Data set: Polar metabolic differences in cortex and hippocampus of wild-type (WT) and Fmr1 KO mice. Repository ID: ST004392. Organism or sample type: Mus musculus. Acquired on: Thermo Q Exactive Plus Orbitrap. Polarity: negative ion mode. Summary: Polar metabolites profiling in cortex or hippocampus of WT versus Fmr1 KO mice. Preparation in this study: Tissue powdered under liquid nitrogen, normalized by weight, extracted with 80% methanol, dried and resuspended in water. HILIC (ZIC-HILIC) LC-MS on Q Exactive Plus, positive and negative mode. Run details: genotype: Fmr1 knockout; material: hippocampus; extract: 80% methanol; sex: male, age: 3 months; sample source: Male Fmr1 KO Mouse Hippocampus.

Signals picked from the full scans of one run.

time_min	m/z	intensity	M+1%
8.82	130.098	6.8e4	-
8.82	390.081	5.7e4	-
8.84	177.047	2.9e5	-
8.84	328.058	2.1e5	-
8.84	70.028	1.6e5	-
8.84	273.092	1.4e5	-
8.84	146.102	1.3e5	-
8.84	343.064	7.2e4	-
8.84	627.127	4.8e4	-
8.84	411.079	4.8e4	-
8.84	304.061	4.1e4	-
8.86	147.042	2.5e5	-
8.86	109.039	1.7e5	-
8.86	286.061	8.5e4	-
8.86	664.191	5.6e4	33
8.86	397.115	5.2e4	-
8.86	295.003	5.1e4	-
8.86	270.216	5.1e4	-
8.86	344.080	4.8e4	-
8.86	615.159	4.5e4	-
8.87	306.247	3.3e4	-
8.89	96.992	3.0e5	-
8.89	489.143	1.0e5	-
8.89	330.064	8.1e4	-
8.89	228.064	7.5e4	-
8.89	294.052	7.0e4	-
8.89	498.044	6.3e4	-
8.89	371.059	5.1e4	-
8.89	468.129	3.6e4	-
8.91	71.012	3.2e5	-
8.91	329.112	1.6e5	-
8.91	521.133	1.2e5	-
8.91	357.107	9.7e4	-
8.91	315.069	6.7e4	-
8.91	480.183	5.1e4	-
8.91	573.020	5.1e4	-
8.92	343.076	2.2e5	-
8.94	315.081	1.7e5	27
8.94	532.155	9.2e4	-
8.94	343.091	8.7e4	-
8.96	371.071	2.9e5	20
8.96	166.028	2.1e5	-
8.96	130.055	2.0e5	-
8.96	334.126	1.9e5	-
8.96	146.027	1.3e5	-
8.96	146.063	1.1e5	-
8.96	413.081	7.5e4	-
8.98	560.069	1.8e5	27
8.98	662.149	1.4e5	-
8.98	114.055	1.3e5	-
8.98	478.090	1.3e5	15
8.98	308.099	5.6e4	-
8.98	315.096	3.6e4	-
9.01	301.065	1.5e5	-
9.01	404.060	1.3e5	-
9.01	536.096	1.1e5	-
9.01	247.094	6.7e4	-
9.01	329.048	5.3e4	-
9.01	336.999	4.3e4	-
9.01	343.126	4.0e4	-
9.01	348.061	3.6e4	-
9.01	362.998	5.2e4	-
9.01	595.043	4.3e4	37
9.03	129.091	2.6e5	-
9.03	329.060	2.0e5	-
9.03	634.153	1.5e5	22
9.03	335.003	1.2e5	-
9.03	183.040	1.1e5	-
9.03	100.039	1.0e5	-
9.03	504.078	9.3e4	-
9.03	143.070	8.1e4	-
9.03	127.050	7.4e4	-
9.03	337.078	6.8e4	-
9.03	250.093	6.8e4	-
9.03	354.027	5.9e4	-
9.03	317.030	3.8e4	-
9.03	321.985	3.5e4	-
9.05	72.008	1.1e5	-
9.05	272.054	7.3e4	-
9.05	499.062	5.6e4	-
9.05	387.045	4.8e4	-
9.05	581.125	4.7e4	-
9.05	229.028	4.2e4	-
9.05	317.040	3.8e4	-
9.08	173.967	3.2e5	-
9.08	131.081	2.4e5	-
9.08	429.030	1.2e5	-
9.08	131.034	9.7e4	-
9.08	290.968	9.0e4	-
9.08	80.964	8.1e4	-
9.08	623.054	6.6e4	-
9.08	663.152	3.7e4	22
9.08	624.084	3.5e4	-
9.08	580.122	1.8e5	-
9.08	459.031	6.2e4	-
9.08	343.020	6.2e4	-
9.08	656.042	3.4e4	-
9.10	142.050	1.2e5	-
9.10	304.044	8.3e4	-
9.10	248.984	8.2e4	-
9.10	74.992	7.5e4	-
9.10	448.005	7.0e4	-
9.10	466.002	6.5e4	-
9.10	138.979	6.0e4	-
9.10	306.989	5.3e4	-
9.10	448.043	5.2e4	-
9.10	270.968	5.2e4	-
9.10	290.088	4.3e4	-
9.10	247.049	4.2e4	-
9.10	240.112	4.2e4	-
9.10	246.017	3.6e4	-
9.10	269.089	3.2e4	-
9.10	581.028	3.9e4	-
9.10	536.139	3.5e4	-
9.12	224.023	2.9e5	4
9.12	447.991	1.5e5	31
9.12	504.000	1.4e5	25
9.12	401.026	7.3e4	-
9.12	132.056	6.7e4	-
9.12	446.056	4.7e4	-
9.12	236.077	3.8e4	-
9.12	295.228	3.4e4	-
9.13	606.126	5.7e4	-
9.13	621.141	5.1e4	37
9.13	326.961	3.9e4	-
9.13	273.052	3.8e4	-
9.15	174.054	1.6e5	-
9.15	320.988	1.4e5	-
9.15	133.026	1.3e5	-
9.15	853.052	7.5e4	-
9.15	79.956	7.1e4	-
9.15	132.079	7.0e4	-
9.15	132.038	6.6e4	-
9.15	212.962	5.7e4	-
9.15	425.999	5.3e4	-
9.17	503.058	2.3e5	-
9.17	445.052	1.8e5	-
9.17	488.104	1.3e5	24
9.17	230.022	8.6e4	-
9.17	498.077	8.2e4	-
9.17	132.014	6.6e4	-
9.17	322.983	6.6e4	-
9.17	416.027	5.5e4	-
9.17	280.023	5.5e4	-
9.17	400.971	4.6e4	-
9.17	370.054	3.4e4	-
9.18	620.138	2.4e5	-
9.18	495.043	1.8e5	17
9.18	548.087	4.7e4	-
9.20	186.040	2.4e5	-
9.20	553.048	1.6e5	17
9.20	341.004	1.5e5	7
9.20	173.008	7.6e4	-
9.20	449.070	7.4e4	-
9.20	210.028	7.2e4	-
9.20	275.108	5.1e4	-
9.20	303.536	4.6e4	-
9.20	323.045	3.7e4	-
9.20	295.067	3.6e4	-
9.20	341.109	3.4e4	-
9.20	462.102	3.3e4	-
9.20	257.176	3.2e4	-
9.20	287.050	2.5e5	-
9.20	684.052	6.6e4	-
9.20	581.044	5.5e4	-
9.22	547.084	2.1e5	-
9.22	401.006	1.8e5	18
9.22	205.960	1.6e5	-
9.22	598.078	1.4e5	32
9.22	80.964	8.4e4	-
9.22	478.984	6.8e4	-
9.22	187.987	6.6e4	-
9.22	230.114	5.2e4	-
9.22	261.038	5.1e4	-
9.22	648.068	4.3e4	-
9.22	173.118	3.6e4	-
9.22	564.133	1.2e5	-
9.22	460.086	1.0e5	-
9.22	630.112	8.1e4	-
9.22	428.056	4.6e4	-
9.24	429.059	1.2e5	16
9.24	131.034	8.3e4	-
9.24	302.028	8.1e4	-
9.24	287.038	7.2e4	-
9.24	247.049	5.7e4	-
9.24	113.023	5.0e4	-
9.24	169.985	4.6e4	-
9.24	220.178	4.4e4	-
9.24	91.027	4.3e4	-
9.24	466.982	4.2e4	-
9.24	288.053	4.0e4	-
9.24	113.060	3.7e4	-
9.24	478.049	3.6e4	-
9.24	156.066	3.5e4	-
9.24	511.107	3.4e4	-
9.25	647.065	2.2e5	-
9.25	228.957	1.6e5	-
9.25	273.054	6.0e4	-
9.25	533.068	3.9e4	-
9.27	324.945	2.2e5	10
9.27	552.994	1.3e5	-
9.27	132.056	1.2e5	-
9.27	628.057	1.0e5	20
9.27	91.029	6.8e4	-
9.27	81.044	4.7e4	-
9.27	324.011	4.5e4	-
9.27	200.056	3.3e4	-
9.27	531.051	4.4e4	-
9.27	618.085	3.3e4	-
9.29	614.144	2.4e5	24
9.29	118.021	2.1e5	16
9.29	398.956	1.5e5	11
9.29	345.023	1.2e5	-
9.29	114.055	1.1e5	-
9.29	213.185	7.0e4	-
9.29	382.996	5.2e4	-
9.29	248.957	3.9e4	-
9.30	380.945	8.1e4	-
9.30	461.047	5.0e4	-
9.30	494.047	3.5e4	-
9.30	495.031	3.2e4	-
9.31	246.968	3.0e5	-
9.31	344.039	2.3e5	12
9.31	172.957	9.8e4	-
9.31	328.981	8.4e4	22
9.31	515.056	5.0e4	37
9.31	402.923	4.8e4	-
9.32	402.991	3.2e4	-
9.34	280.104	1.4e5	-
9.34	494.030	1.3e5	-
9.34	90.970	1.1e5	-
9.34	251.003	9.5e4	-
9.34	74.992	8.9e4	-
9.34	203.067	5.5e4	-
9.34	138.019	4.4e4	-
9.34	295.020	3.8e4	-
9.34	671.076	5.8e4	19
9.34	295.031	3.5e4	-
9.36	107.035	2.8e5	-
9.36	190.017	1.6e5	-
9.36	131.034	1.0e5	-
9.36	120.056	9.1e4	-
9.36	171.066	8.8e4	-
9.36	382.550	4.9e4	24
9.36	154.946	4.8e4	-
9.36	198.954	4.4e4	-
9.36	317.028	4.2e4	-
9.36	486.030	3.3e4	-
9.36	166.065	3.3e4	-
9.39	243.027	2.0e5	-
9.39	476.075	1.9e5	-
9.39	85.028	1.7e5	-
9.39	103.039	1.4e5	-
9.39	233.078	1.2e5	11
9.39	112.984	4.7e4	-
9.39	621.085	4.5e4	-
9.39	242.078	4.4e4	-
9.39	94.029	3.6e4	-
9.41	99.007	2.0e5	-
9.41	83.024	9.0e4	-
9.41	360.016	7.8e4	-
9.41	108.019	6.1e4	-
9.41	213.078	5.6e4	-
9.41	110.035	4.8e4	-
9.41	177.040	4.5e4	-
9.41	310.010	4.4e4	-
9.41	510.041	4.2e4	-
9.41	331.992	4.2e4	-
9.41	131.070	3.2e4	-
9.42	464.048	5.7e4	-
9.44	145.013	2.8e5	-
9.44	192.022	6.4e4	-
9.44	171.040	5.9e4	-
9.44	369.022	5.8e4	-
9.44	107.049	5.5e4	-
9.44	206.163	3.6e4	-
9.44	258.038	1.6e5	-
9.44	229.083	7.1e4	-
9.44	340.997	4.0e4	-
9.44	425.017	3.2e4	-
9.46	485.102	1.4e5	23
9.46	111.008	1.1e5	-
9.46	303.013	1.1e5	-
9.46	217.989	1.1e5	-
9.46	643.118	9.8e4	20
9.46	260.089	8.0e4	-
9.46	267.073	7.9e4	-
9.46	161.993	6.8e4	-
9.46	339.992	6.5e4	-
9.46	444.033	3.2e4	-
9.48	517.038	2.0e5	16
9.48	173.015	1.4e5	20
9.48	136.032	1.1e5	-
9.48	228.028	5.2e4	-
9.48	257.114	4.5e4	-
9.48	135.044	4.3e4	-
9.48	695.087	4.0e4	28
9.48	420.964	3.2e4	-
9.49	275.125	3.3e5	12
9.49	488.059	1.3e5	18
9.49	297.956	9.3e4	-
9.49	379.028	9.0e4	14
9.49	326.934	7.2e4	-
9.49	400.990	5.4e4	-
9.49	234.913	4.4e4	-
9.49	259.013	4.2e4	-
9.49	377.013	3.9e4	-
9.51	281.031	2.7e5	-
9.51	140.016	8.1e4	-
9.51	279.945	4.7e4	-
9.51	325.078	4.3e4	-
9.51	504.984	3.4e4	-
9.51	466.999	3.4e4	-
9.51	421.006	1.3e5	-
9.51	421.039	8.7e4	-
9.53	259.971	1.7e5	-
9.53	165.040	1.3e5	-
9.53	446.021	9.3e4	-
9.53	577.060	7.3e4	21
9.53	377.922	6.8e4	-
9.53	83.012	4.9e4	-
9.53	429.021	4.4e4	-
9.53	439.050	4.0e4	-
9.53	231.027	3.9e4	-
9.53	137.060	3.6e4	-
9.53	437.034	3.5e4	-
9.54	459.031	8.6e4	13
9.56	209.030	1.7e5	-
9.56	253.050	1.6e5	-
9.56	213.149	3.4e4	-
9.56	74.989	3.3e4	-
9.56	240.018	2.3e5	10
9.56	357.948	7.7e4	-
9.58	230.015	1.6e5	-
9.58	78.955	1.2e5	-
9.58	298.024	6.1e4	-
9.58	231.016	5.7e4	-
9.58	500.931	5.5e4	-
9.58	307.007	4.9e4	-
9.58	141.008	4.2e4	-
9.58	81.044	4.0e4	-
9.58	179.055	3.4e4	-
9.60	219.978	2.9e5	-
9.60	686.124	1.5e5	26
9.60	335.966	7.2e4	-
9.60	138.979	7.0e4	-
9.60	813.958	4.2e4	-
9.60	455.912	3.9e4	-
9.60	463.114	3.9e4	20
9.60	715.981	3.6e4	-
9.60	139.006	3.2e4	-
9.61	288.997	5.0e4	-
9.61	574.962	4.9e4	-
9.63	153.091	6.5e4	-
9.63	140.006	6.4e4	-
9.63	175.115	4.0e4	-
9.63	133.991	3.3e4	-
9.63	457.888	2.3e5	11
9.65	672.939	5.8e4	-
9.65	227.032	3.2e4	-
9.66	433.942	7.4e4	-
9.66	359.911	4.4e4	-
9.68	136.948	1.3e5	-
9.68	194.936	1.2e5	-
9.68	479.870	4.8e4	-
9.68	240.038	4.2e4	-
9.68	196.894	4.0e4	-
9.68	350.934	5.3e4	-
9.70	96.937	1.0e5	-
9.70	133.007	6.2e4	-
9.70	531.920	6.2e4	-
9.70	177.939	5.3e4	-
9.70	319.036	4.6e4	-
9.70	220.146	4.0e4	-
9.70	455.925	3.3e4	-
9.73	390.900	2.4e5	-
9.73	420.022	1.5e5	16
9.73	448.911	9.6e4	-
9.73	154.086	7.8e4	-
9.73	555.865	6.3e4	-
9.73	330.879	6.1e4	-
9.73	110.999	5.2e4	-
9.73	137.939	4.8e4	-
9.73	232.902	4.6e4	-
9.73	124.039	4.3e4	-
9.73	380.945	4.1e4	-
9.73	246.073	4.0e4	-
9.75	198.917	1.9e5	-
9.75	266.088	1.3e5	-
9.75	152.926	7.1e4	-
9.75	364.065	6.8e4	-
9.75	74.989	4.7e4	-
9.75	94.028	3.7e4	-
9.75	653.843	3.7e4	-
9.75	480.982	3.3e4	-
9.75	261.038	5.3e4	-
9.77	178.939	2.8e5	-
9.77	107.035	1.6e5	-
9.77	231.135	9.1e4	-
9.77	135.944	7.6e4	-
